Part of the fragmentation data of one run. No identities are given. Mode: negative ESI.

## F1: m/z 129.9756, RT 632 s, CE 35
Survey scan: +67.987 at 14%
58.944 2
61.988 100
76.053 1
81.081 2
84.043 2
105.121 2

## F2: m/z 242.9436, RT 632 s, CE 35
50.951 5
59.014 12
65.093 6
93.902 5
94.048 5
118.966 44
146.961 100
149.987 5
150.001 7
150.008 7
150.015 6
150.022 5
157.104 6
174.956 67
180.917 5
191.148 5

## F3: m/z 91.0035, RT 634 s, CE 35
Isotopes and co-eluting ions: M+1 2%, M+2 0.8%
57.455 88
60.879 100
60.926 86
69.627 91
79.450 74
84.332 79

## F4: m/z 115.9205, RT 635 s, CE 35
51.236 9
57.133 9
84.095 8
87.731 9
99.926 100
108.605 8
115.920 79

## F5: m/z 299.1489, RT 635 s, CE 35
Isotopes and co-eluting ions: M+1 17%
183.012 7
184.015 15
185.008 64
185.017 10
186.015 13
187.941 4
194.987 2
209.156 3
299.146 100

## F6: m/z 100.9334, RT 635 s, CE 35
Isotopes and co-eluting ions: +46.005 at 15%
52.552 92
60.856 79
62.544 82
67.396 100
72.799 80
88.853 80

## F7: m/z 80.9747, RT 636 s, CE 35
50.197 100
59.441 96

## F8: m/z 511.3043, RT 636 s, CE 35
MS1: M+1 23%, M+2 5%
53.078 4
60.010 4
78.959 22
83.979 4
102.956 5
149.986 7
150.000 6
152.995 16
154.051 4
261.885 5
283.264 100
315.109 4
334.763 4
420.460 5
505.814 4
511.304 65

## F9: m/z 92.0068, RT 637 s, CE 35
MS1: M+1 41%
52.073 75
52.349 81
58.159 84
74.460 81
81.304 91
87.022 100
87.664 77
89.853 80

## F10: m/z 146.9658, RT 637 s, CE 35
56.907 1
61.988 100
111.860 1
133.021 2
142.891 1

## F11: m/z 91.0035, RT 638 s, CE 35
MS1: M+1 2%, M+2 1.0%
50.598 96
54.903 100
60.582 86
67.300 96
73.217 92

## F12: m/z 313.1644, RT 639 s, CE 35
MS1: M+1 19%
81.953 1
119.050 2
172.000 3
172.008 1
183.012 11
184.015 17
185.008 58
185.017 10
186.015 3
186.025 1
197.027 1
198.031 1
199.023 3
200.031 1
227.055 1
241.070 1
313.165 100

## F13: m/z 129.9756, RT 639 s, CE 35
57.074 2
61.988 100
78.880 2
84.871 2
98.939 3

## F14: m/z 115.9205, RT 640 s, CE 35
80.021 8
86.096 8
99.926 100
107.080 7
115.920 68

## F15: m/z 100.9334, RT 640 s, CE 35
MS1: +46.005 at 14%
55.170 98
57.528 89
63.919 90
78.814 100
94.110 87
96.066 86
96.346 95
98.478 95

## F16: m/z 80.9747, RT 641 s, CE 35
59.046 91
62.748 100
70.528 92
73.633 91
74.270 92
77.334 87

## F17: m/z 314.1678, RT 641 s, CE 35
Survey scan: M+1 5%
59.013 3
81.953 1
103.876 1
112.985 1
119.050 1
120.054 1
164.855 1
172.000 2
183.012 3
184.016 5
185.008 42
185.017 7
186.011 25
197.103 1
200.027 1
243.082 1
269.212 2
314.167 100

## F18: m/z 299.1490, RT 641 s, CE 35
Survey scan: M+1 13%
70.094 4
115.922 5
142.980 5
183.012 11
184.015 15
185.008 58
185.017 12
186.015 12
210.025 4
214.994 5
235.228 4
280.218 5
299.149 100

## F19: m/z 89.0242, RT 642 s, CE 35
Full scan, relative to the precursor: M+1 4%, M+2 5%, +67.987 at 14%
58.998 15
59.013 13
77.991 12
89.024 100

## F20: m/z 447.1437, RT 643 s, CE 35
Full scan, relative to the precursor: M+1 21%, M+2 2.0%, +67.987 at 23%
183.012 4
311.169 100
312.172 9
379.156 6

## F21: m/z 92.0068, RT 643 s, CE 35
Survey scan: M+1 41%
51.163 100
54.319 99
56.050 100

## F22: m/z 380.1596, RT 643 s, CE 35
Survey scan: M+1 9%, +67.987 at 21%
183.012 11
184.015 7
311.169 26
312.172 100
313.165 5

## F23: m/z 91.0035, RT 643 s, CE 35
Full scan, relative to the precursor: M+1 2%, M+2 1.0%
63.648 95
66.383 84
72.380 100
77.928 83
85.540 86
89.433 73

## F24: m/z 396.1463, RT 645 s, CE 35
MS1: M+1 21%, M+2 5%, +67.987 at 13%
52.005 1
61.988 8
106.980 2
108.074 2
127.040 2
149.985 2
150.003 2
150.014 2
183.012 14
184.020 3
195.982 2
227.247 2
240.989 2
250.141 2
251.079 2
311.169 100
312.172 8
396.146 6

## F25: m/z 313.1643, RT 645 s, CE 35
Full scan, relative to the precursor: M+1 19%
81.953 1
119.050 1
172.000 1
183.012 11
184.015 14
185.008 54
185.017 9
186.016 7
186.025 1
199.023 1
200.031 1
241.070 1
313.165 100

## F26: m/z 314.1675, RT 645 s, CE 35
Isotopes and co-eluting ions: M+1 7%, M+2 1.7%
68.995 1
81.953 1
183.012 2
184.015 4
185.008 32
185.017 5
186.010 19
187.019 3
199.024 1
314.167 100

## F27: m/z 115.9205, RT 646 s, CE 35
65.213 7
85.738 8
99.926 100
115.920 65

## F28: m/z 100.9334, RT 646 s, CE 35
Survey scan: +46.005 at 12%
52.629 97
53.453 86
79.282 91
80.527 100
86.880 88

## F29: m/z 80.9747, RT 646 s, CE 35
52.676 84
53.901 93
55.505 81
60.230 100
60.992 84
62.863 100
73.893 93

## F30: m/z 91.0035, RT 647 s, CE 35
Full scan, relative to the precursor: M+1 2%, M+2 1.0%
50.725 87
54.246 85
55.025 98
78.192 83
84.267 78
85.834 89
86.503 100

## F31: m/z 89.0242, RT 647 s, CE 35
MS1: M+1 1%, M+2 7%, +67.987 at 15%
55.493 13
62.487 12
69.948 15
70.780 13
75.826 15
80.498 13
85.657 14
85.760 14
89.024 100

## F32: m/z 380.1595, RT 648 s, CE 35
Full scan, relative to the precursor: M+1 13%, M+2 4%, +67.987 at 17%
171.901 1
183.012 9
184.015 3
184.019 3
185.023 2
215.814 1
303.003 1
311.169 31
312.172 100
313.161 7

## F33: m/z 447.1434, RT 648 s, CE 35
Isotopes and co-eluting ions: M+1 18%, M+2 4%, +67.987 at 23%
61.988 1
183.012 3
184.019 1
311.169 100
312.172 9
379.156 6

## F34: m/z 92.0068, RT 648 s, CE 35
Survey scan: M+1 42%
52.504 69
55.025 65
56.477 67
67.379 100
68.868 62
71.363 65
77.665 59

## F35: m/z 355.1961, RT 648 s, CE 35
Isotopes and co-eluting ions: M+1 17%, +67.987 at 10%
96.960 27
98.956 51
98.964 8
132.842 4
149.979 4
149.986 4
150.005 5
155.168 4
190.992 8
204.989 9
206.925 4
210.999 16
224.202 5
231.005 11
251.011 6
266.984 5
355.196 100

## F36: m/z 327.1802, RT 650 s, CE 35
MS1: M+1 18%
62.919 2
74.998 3
87.110 2
146.938 4
183.012 13
184.015 11
185.008 43
185.016 5
186.015 5
199.007 3
199.023 6
235.913 2
242.030 3
242.986 14
327.181 100

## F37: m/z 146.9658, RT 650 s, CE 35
52.134 4
53.623 3
55.382 3
61.988 100
71.546 3
82.342 4
95.822 3
127.676 3

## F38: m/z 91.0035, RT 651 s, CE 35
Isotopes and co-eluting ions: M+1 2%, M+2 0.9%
51.706 98
54.472 97
60.307 100
64.942 89
66.355 89
81.567 98
86.867 100

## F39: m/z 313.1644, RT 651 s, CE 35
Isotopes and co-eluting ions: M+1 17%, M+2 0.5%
79.957 1
81.953 1
119.050 1
172.000 1
183.012 10
184.015 13
185.008 52
185.017 8
186.016 12
186.024 3
199.023 1
200.031 1
247.206 1
313.165 100

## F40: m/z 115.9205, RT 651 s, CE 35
83.125 9
84.295 8
99.926 100
100.593 9
114.202 9
115.920 76

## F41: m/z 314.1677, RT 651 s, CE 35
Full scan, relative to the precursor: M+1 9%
140.995 2
177.836 2
184.015 3
185.008 23
185.016 5
186.010 14
187.018 6
240.171 2
244.122 2
299.809 2
307.965 2
314.167 100

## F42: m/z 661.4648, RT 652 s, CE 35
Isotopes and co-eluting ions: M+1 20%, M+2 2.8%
78.959 5
140.012 6
196.038 3
199.170 3
200.174 2
227.202 100
228.205 53
253.217 88
254.221 60
255.234 1
424.248 2
425.250 2
450.262 1
451.266 2
661.464 42

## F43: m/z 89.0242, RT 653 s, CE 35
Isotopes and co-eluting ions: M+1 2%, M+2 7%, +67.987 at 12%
52.591 15
54.094 16
56.614 14
58.051 15
58.375 12
73.279 14
80.565 13
82.997 15
87.176 14
89.024 100

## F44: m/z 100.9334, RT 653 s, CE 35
60.689 100
81.462 97

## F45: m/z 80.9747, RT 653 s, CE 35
56.346 100
64.791 100
75.410 95
79.139 99

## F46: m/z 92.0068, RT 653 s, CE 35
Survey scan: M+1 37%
62.027 63
81.044 69
86.916 67
88.104 100

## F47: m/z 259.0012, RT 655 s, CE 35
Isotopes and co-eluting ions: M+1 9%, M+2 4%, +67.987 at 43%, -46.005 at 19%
58.959 14
63.980 12
89.015 14
102.948 57
109.869 12
123.867 12
146.938 42
149.982 18
149.989 19
150.003 18
150.024 15
154.992 100
174.999 79
210.947 14

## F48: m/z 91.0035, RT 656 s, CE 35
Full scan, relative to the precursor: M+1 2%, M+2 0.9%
62.243 100
63.717 86
73.502 87
76.041 89

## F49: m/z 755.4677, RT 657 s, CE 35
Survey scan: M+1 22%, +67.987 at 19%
50.957 1
72.042 1
78.959 4
117.891 1
140.011 3
149.984 1
149.998 1
150.005 1
196.038 2
253.217 100
254.221 59
401.304 1
408.730 1
450.262 3
451.265 1
686.479 6
687.480 41
755.466 2

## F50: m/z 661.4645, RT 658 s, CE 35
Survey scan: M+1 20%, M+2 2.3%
78.959 5
140.012 6
196.038 4
199.170 2
227.202 78
228.205 42
253.217 100
254.221 66
424.247 3
425.251 3
451.266 2
661.465 44

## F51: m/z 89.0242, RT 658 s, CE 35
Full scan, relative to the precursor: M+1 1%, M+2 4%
56.364 12
60.945 11
89.024 100

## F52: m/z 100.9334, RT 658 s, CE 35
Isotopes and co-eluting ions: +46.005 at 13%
50.590 72
51.295 70
52.996 74
54.482 70
55.840 70
56.683 100
62.130 69
65.961 70
67.358 70
75.827 83
81.408 77
87.798 99

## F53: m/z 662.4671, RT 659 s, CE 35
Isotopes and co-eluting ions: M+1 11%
78.959 6
140.011 7
152.996 2
169.103 2
196.037 3
211.775 2
227.202 97
228.205 69
229.208 22
236.286 2
253.217 100
254.221 98
255.223 36
302.028 2
333.231 2
425.249 4
478.417 2
617.215 2
662.468 58

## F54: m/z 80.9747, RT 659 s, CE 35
50.901 93
51.416 83
57.710 86
77.590 100

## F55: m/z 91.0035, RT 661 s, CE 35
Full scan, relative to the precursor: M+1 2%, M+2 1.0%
51.509 98
53.096 83
53.631 94
57.188 93
58.771 100
60.402 98
82.318 90
87.904 99

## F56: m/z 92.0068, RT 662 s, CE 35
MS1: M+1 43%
61.051 100
62.853 92
64.665 96
67.636 92

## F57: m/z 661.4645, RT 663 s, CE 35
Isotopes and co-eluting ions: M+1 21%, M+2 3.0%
78.959 5
140.012 6
196.038 3
227.202 66
228.205 36
253.217 100
254.221 77
424.247 3
425.250 2
661.465 41

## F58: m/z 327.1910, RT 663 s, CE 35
81.953 1
119.050 2
170.004 1
172.000 4
183.012 25
184.015 28
185.008 100
185.017 17
186.017 3
199.023 3
227.055 2
241.069 1
242.986 2

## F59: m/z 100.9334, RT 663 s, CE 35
50.748 100
64.327 98
87.699 100

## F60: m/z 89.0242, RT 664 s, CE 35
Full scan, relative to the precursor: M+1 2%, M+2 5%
52.024 13
54.966 11
71.003 11
79.035 11
89.024 100

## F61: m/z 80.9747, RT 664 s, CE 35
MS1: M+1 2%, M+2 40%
58.647 93
61.674 90
74.075 100

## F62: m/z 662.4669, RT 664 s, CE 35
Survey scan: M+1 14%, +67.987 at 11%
78.959 7
125.015 3
138.069 3
140.011 6
159.194 4
196.038 5
227.202 77
228.205 61
229.208 21
250.136 3
253.217 88
254.221 100
255.222 31
317.209 3
325.184 4
425.250 4
458.986 3
618.933 3
631.896 3
662.468 59

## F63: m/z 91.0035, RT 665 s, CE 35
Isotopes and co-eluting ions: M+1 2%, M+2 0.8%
51.120 78
52.167 100
57.763 74
63.011 79
66.760 83
67.549 73
70.477 67
72.369 79
84.593 81
85.171 70
86.055 67

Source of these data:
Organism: Vibrio cholerae
Acquired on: Thermo Fusion Orbitrap
Study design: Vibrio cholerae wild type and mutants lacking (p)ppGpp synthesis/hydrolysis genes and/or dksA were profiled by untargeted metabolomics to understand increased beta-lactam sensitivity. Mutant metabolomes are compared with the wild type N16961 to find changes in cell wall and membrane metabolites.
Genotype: wild type
Strain: N16961 background
Material: bacterial cells
Method: rp neg
Run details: sample source: Bacterial origin
Title: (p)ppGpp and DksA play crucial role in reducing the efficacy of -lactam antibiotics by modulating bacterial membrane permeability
